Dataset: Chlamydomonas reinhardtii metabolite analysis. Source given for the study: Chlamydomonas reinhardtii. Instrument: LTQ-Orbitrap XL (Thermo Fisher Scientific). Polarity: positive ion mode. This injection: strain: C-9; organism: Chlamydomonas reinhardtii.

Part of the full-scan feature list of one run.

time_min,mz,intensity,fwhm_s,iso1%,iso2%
35.08,235.1754,8.7e4,41,-,-
35.08,235.1862,7.9e4,47,-,-
35.08,236.1777,6.9e4,21,-,-
35.08,1225.5797,6.0e4,17,104,-
35.08,469.3535,5.9e4,9,-,-
35.08,376.0514,5.6e4,28,-,-
35.08,1197.5896,5.4e4,28,-,-
35.08,610.2120,5.3e4,13,-,-
35.08,327.1787,5.2e4,6,-,-
35.08,810.8470,4.6e4,15,-,-
35.08,669.6310,4.6e4,22,-,-
35.08,1092.8796,4.5e4,6,-,-
35.08,1284.3121,4.1e4,51,-,-
35.08,235.1918,3.8e4,55,-,-
35.11,810.3775,1.5e5,38,110,-
35.11,810.9424,1.4e5,51,-,-
35.11,376.0273,7.7e4,15,-,-
35.11,1116.5570,7.3e4,51,-,-
35.11,1113.2077,6.8e4,13,134,-
35.11,1283.9785,6.0e4,17,-,-
35.11,609.2354,3.9e4,17,-,-
35.11,821.1535,3.6e4,58,-,-
35.11,921.4935,3.2e4,19,-,-
35.11,939.8748,3.2e4,69,-,-
35.11,1103.5440,3.2e4,17,-,-
35.15,810.3886,1.8e5,44,92,-
35.15,609.2629,1.4e5,17,-,-
35.15,609.3011,1.0e5,28,37,-
35.15,235.1845,9.3e4,78,-,-
35.15,376.0475,8.1e4,19,-,-
35.15,1123.7198,3.5e4,13,-,-
35.22,1215.6203,6.8e4,37,-,-
35.22,878.4408,5.2e4,30,-,-
35.22,995.9579,4.6e4,19,114,-
35.22,664.3053,3.9e4,51,-,-
35.22,1665.8985,3.7e4,19,-,-
35.22,986.3078,3.6e4,35,67,-
35.26,1283.6442,9.5e4,19,-,-
35.26,378.0464,8.9e4,13,-,-
35.26,1088.5466,7.7e4,19,-,-
